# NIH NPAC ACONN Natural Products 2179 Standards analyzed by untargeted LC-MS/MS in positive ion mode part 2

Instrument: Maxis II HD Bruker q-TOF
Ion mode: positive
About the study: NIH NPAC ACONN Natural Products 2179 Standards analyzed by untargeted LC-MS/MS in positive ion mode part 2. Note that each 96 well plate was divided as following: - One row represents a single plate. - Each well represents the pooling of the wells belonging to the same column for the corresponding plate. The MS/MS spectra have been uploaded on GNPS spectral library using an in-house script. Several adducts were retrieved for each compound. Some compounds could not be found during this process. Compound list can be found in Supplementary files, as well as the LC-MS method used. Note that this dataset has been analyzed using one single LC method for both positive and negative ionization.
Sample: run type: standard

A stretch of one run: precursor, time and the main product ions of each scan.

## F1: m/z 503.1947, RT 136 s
Mass,Height
79.0201,100
129.0704,14
131.0856,51
141.0717,10
143.0861,16
145.1002,24
153.0710,11
155.0854,56
156.0904,13
159.1154,8
165.0699,11
166.0780,34
171.1155,22
173.0952,10
181.1014,88
182.1049,13
183.1156,39
199.1128,17
201.1288,12
217.1229,17
227.1079,60
228.1110,10
229.1229,27
245.1177,33
247.1322,22
263.1281,23
264.1312,8
265.1418,9

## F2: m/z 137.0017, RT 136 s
Mass,Height
70.9801,2
76.9978,5
77.9865,43
86.0030,23
86.9920,85
87.0718,3
87.9252,5
87.9910,12
95.0094,86
95.0863,4
95.9998,100
96.9994,5
99.0111,4
102.9385,2
102.9562,4
104.0156,62
105.0143,12
105.9951,4
108.0091,4
113.0221,2
115.9723,3
116.0024,15
116.9989,6
117.0252,3
117.8428,3
120.9603,3
125.0074,18
134.9771,5

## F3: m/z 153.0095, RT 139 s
Mass,Height
78.9978,34
79.0192,6
88.9911,4
90.9023,3
96.9680,5
97.0069,100
101.0149,17
101.0958,5
103.9515,7
104.9615,5
104.9941,16
106.9749,7
108.9897,17
109.0117,29
110.0195,25
115.0142,5
122.9702,14
123.0071,18
124.9878,9
132.0116,8
137.0215,3
137.9230,5
138.9532,4
139.0017,11
140.9809,32
141.0167,19
141.9889,5
150.9650,5

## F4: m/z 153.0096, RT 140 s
Mass,Height
72.9358,14
78.9959,84
97.0072,100
104.9958,31
106.9729,21
107.9425,10
108.9896,40
110.0145,16
114.0071,12
114.9860,9
116.9109,7
118.9874,5
122.9682,8
123.9773,13
124.9891,6
126.9231,6
127.0012,6
128.9709,19
129.0434,6
138.9932,5
140.9767,21
141.0188,27
141.9926,10
150.0462,11

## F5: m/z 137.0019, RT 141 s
Mass,Height
69.9803,4
77.9887,13
79.0201,4
86.0026,40
86.9937,86
87.0367,6
87.8984,7
87.9969,16
91.0553,8
94.0987,4
94.8663,10
95.0094,100
95.9978,87
104.0149,74
105.0027,7
108.0080,7
116.0043,31
118.9886,2
125.0106,17

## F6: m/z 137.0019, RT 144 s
Mass,Height
76.9964,14
77.9873,33
78.0155,4
78.9964,4
80.9990,3
86.0029,25
86.9720,2
86.9928,64
87.9898,3
94.9839,2
95.0080,100
95.9985,75
97.0046,5
99.0048,5
104.0149,25
105.0151,2
116.9890,4
118.9459,6
125.0129,2

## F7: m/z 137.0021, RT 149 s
Mass,Height
72.9354,2
76.9966,3
77.9876,30
86.0022,48
86.9935,72
87.9976,11
95.0080,100
95.0458,5
95.9976,66
97.0051,4
99.0067,6
103.9525,2
104.0142,35
105.0060,13
107.0079,6
108.0073,3
113.0194,6
116.0054,27
116.0846,4
118.0004,3
118.9548,4

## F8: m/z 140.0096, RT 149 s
Mass,Height
78.9960,8
80.9929,26
82.9965,6
90.9740,7
93.9622,9
97.0092,66
99.0034,100
101.9927,11
103.9854,14
110.0058,17
117.0157,13
118.9915,5
122.9880,6
124.9640,28
125.0035,12
126.9815,16

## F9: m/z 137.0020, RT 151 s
Mass,Height
71.0058,3
74.9730,2
76.9972,4
77.9881,15
79.0193,2
86.0029,30
86.9927,88
87.9959,3
90.0004,4
95.0086,88
95.9984,100
97.0009,5
97.9949,3
102.9510,3
104.0125,23
105.0136,5
108.0090,6
116.0065,18
116.9762,3
117.9975,2
119.9954,2
120.9598,5
125.0093,9

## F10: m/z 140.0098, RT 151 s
Mass,Height
78.9964,37
81.0152,5
88.9810,10
89.0908,8
90.9601,12
90.9861,9
95.0278,15
96.9690,8
97.0077,100
99.0041,69
108.9671,12
115.0179,9
117.0008,13
119.0144,15
120.0232,6
124.9651,21
125.0040,19
125.9741,20
127.9484,7
131.9985,8
138.0338,7

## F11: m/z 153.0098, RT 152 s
Mass,Height
74.9328,6
78.0385,3
78.9963,45
79.0215,13
84.9795,4
90.9486,4
90.9783,13
95.0086,3
96.9225,4
96.9739,4
97.0063,100
101.0113,7
102.0152,6
104.9549,5
104.9947,18
108.9905,3
109.0121,12
110.0174,18
115.0168,5
118.0191,8
123.0078,14
123.9774,9
135.9477,4
138.9996,9
140.9794,18
141.0157,36
141.9691,5
141.9889,10

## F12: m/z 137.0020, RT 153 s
Mass,Height
74.0107,3
74.9866,3
76.9901,2
77.9869,35
86.0011,13
86.0347,2
86.8916,2
86.9925,64
87.9956,3
88.9951,3
95.0091,100
95.9970,50
96.9979,3
102.9515,6
104.0132,37
104.9894,2
105.0103,3
115.9844,2
116.0045,18
116.1551,3
117.9993,3
118.9359,3
119.9181,2
120.9579,4
125.0093,6
